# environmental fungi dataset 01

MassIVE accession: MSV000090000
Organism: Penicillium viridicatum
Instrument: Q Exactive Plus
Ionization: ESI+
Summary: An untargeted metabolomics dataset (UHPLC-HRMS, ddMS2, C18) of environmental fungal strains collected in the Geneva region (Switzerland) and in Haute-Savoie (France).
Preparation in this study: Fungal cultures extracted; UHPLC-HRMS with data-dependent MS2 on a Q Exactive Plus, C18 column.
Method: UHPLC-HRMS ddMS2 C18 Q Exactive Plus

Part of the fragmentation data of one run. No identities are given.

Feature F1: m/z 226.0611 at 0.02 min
m/z 226.063, 100 / 212.010, 37 / 211.010, 7 / 210.032, 11 / 210.011, 11 / 208.032, 2 / 193.999, 3 / 91.058, 7 / 74.047, 2 / 73.047, 3.

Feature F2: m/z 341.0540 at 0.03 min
m/z 341.054, 48 / 324.987, 6 / 303.021, 4 / 285.010, 35 / 268.979, 21 / 91.058, 100 / 73.048, 41.

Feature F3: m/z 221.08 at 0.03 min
m/z 195.087, 6 / 181.071, 10 / 169.035, 11 / 167.056, 19 / 149.045, 5 / 91.058, 100 / 73.048, 46.

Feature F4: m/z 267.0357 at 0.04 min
m/z 252.984, 35 / 243.017, 13 / 240.949, 14 / 230.980, 10 / 229.001, 17 / 227.022, 34 / 225.044, 10 / 223.028, 14 / 91.058, 100 / 73.048, 66.

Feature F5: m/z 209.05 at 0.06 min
m/z 209.048, 100 / 207.032, 7 / 194.996, 6 / 192.981, 18 / 191.000, 4 / 169.035, 15 / 167.056, 22 / 93.055, 7 / 91.058, 33 / 73.048, 16.

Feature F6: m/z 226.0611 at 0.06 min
m/z 226.063, 100 / 212.009, 32 / 211.008, 2 / 210.030, 10 / 210.011, 9 / 93.055, 3 / 92.057, 6 / 91.058, 6 / 74.047, 2 / 73.048, 6.

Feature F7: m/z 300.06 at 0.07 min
m/z 300.061, 95 / 286.029, 70 / 284.051, 43 / 269.997, 100 / 268.997, 22 / 93.055, 20 / 92.058, 18 / 91.058, 49 / 73.048, 29 / 65.977, 28.

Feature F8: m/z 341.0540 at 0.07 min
m/z 341.055, 46 / 324.986, 5 / 303.021, 5 / 285.010, 32 / 268.978, 21 / 91.058, 100 / 73.048, 48.

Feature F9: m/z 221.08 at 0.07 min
m/z 195.087, 4 / 181.071, 8 / 169.035, 8 / 167.055, 15 / 149.045, 5 / 91.058, 100 / 73.048, 42.

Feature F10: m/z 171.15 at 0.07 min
m/z 171.149, 100 / 135.117, 2 / 97.102, 2 / 89.072, 56 / 83.086, 16 / 72.045, 55 / 69.071, 4 / 55.055, 10.

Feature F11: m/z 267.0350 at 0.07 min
m/z 267.035, 24 / 252.984, 27 / 243.017, 11 / 240.946, 14 / 229.002, 29 / 227.023, 31 / 225.043, 13 / 223.027, 11 / 91.058, 100 / 73.048, 77.

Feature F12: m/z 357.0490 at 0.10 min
m/z 342.997, 16 / 341.021, 9 / 287.005, 5 / 161.870, 4 / 121.848, 4 / 91.058, 100 / 73.048, 45.

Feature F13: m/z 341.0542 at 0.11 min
m/z 341.055, 39 / 285.010, 31 / 268.978, 23 / 91.058, 100 / 73.048, 42.

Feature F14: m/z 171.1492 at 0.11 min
m/z 171.149, 100 / 97.102, 2 / 89.072, 63 / 83.086, 16 / 72.045, 54 / 69.071, 5 / 55.055, 14.

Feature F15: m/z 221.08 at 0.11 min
m/z 195.088, 6 / 193.159, 4 / 181.071, 10 / 169.035, 12 / 167.056, 16 / 149.045, 6 / 91.058, 100 / 73.048, 48.

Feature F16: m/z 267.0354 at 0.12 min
m/z 252.984, 40 / 250.966, 8 / 235.286, 8 / 229.002, 41 / 227.022, 45 / 225.043, 11 / 223.028, 15 / 91.058, 100 / 73.048, 80.

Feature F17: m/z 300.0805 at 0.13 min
m/z 286.029, 67 / 284.051, 43 / 282.052, 9 / 269.997, 100 / 268.997, 20 / 228.042, 15 / 93.055, 19 / 92.057, 14 / 91.058, 42 / 73.048, 29.

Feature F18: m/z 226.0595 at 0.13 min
m/z 226.063, 100 / 212.009, 32 / 211.009, 3 / 210.031, 11 / 210.011, 6 / 208.033, 2 / 93.055, 3 / 91.058, 8 / 74.047, 2 / 73.048, 4.

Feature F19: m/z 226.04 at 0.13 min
m/z 226.043, 100 / 212.009, 25 / 211.008, 2 / 210.031, 8 / 210.011, 7 / 208.034, 2 / 93.055, 3 / 91.058, 4 / 73.048, 5 / 66.099, 5.

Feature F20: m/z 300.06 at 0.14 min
m/z 300.062, 91 / 286.029, 72 / 284.052, 42 / 282.052, 12 / 269.998, 100 / 268.997, 21 / 93.055, 19 / 92.057, 13 / 91.058, 50 / 73.048, 30.

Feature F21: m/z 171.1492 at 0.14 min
m/z 171.149, 100 / 89.072, 60 / 83.086, 18 / 72.045, 69 / 69.071, 7 / 65.980, 4 / 65.977, 8 / 55.055, 15.

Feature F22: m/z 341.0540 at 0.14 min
m/z 341.055, 45 / 324.987, 6 / 285.010, 32 / 268.978, 21 / 91.058, 100 / 73.048, 40.

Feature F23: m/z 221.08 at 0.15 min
m/z 195.087, 7 / 193.159, 4 / 181.071, 13 / 169.035, 12 / 167.056, 20 / 149.045, 5 / 91.058, 100 / 73.048, 49.

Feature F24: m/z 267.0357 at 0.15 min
m/z 252.984, 12 / 243.018, 11 / 240.947, 14 / 240.831, 7 / 229.002, 40 / 227.022, 41 / 225.041, 10 / 223.028, 13 / 91.058, 100 / 73.048, 54.

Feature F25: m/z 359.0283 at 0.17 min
m/z 359.029, 100 / 344.977, 25 / 323.133, 6 / 285.013, 7 / 91.058, 68 / 73.048, 29.

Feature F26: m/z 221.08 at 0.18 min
m/z 195.087, 4 / 181.072, 7 / 169.034, 9 / 167.056, 14 / 149.045, 6 / 91.058, 100 / 73.048, 47 / 65.980, 4.

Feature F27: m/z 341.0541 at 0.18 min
m/z 341.055, 44 / 324.988, 5 / 303.021, 4 / 285.010, 33 / 268.979, 18 / 91.058, 100 / 73.048, 42 / 61.011, 5.

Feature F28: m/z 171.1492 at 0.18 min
m/z 171.149, 100 / 97.102, 2 / 94.062, 2 / 89.072, 52 / 83.086, 13 / 72.045, 52 / 69.071, 4 / 57.071, 2 / 55.055, 9.

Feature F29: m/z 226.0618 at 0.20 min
m/z 226.062, 100 / 212.009, 27 / 211.009, 6 / 210.031, 14 / 210.011, 5 / 209.031, 2 / 193.998, 2 / 93.054, 6 / 91.058, 7 / 73.048, 3.

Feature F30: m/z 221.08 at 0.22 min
m/z 153.091, 4 / 121.064, 4 / 111.081, 5 / 91.058, 100 / 73.048, 50 / 65.979, 22 / 57.071, 5 / 55.935, 3.
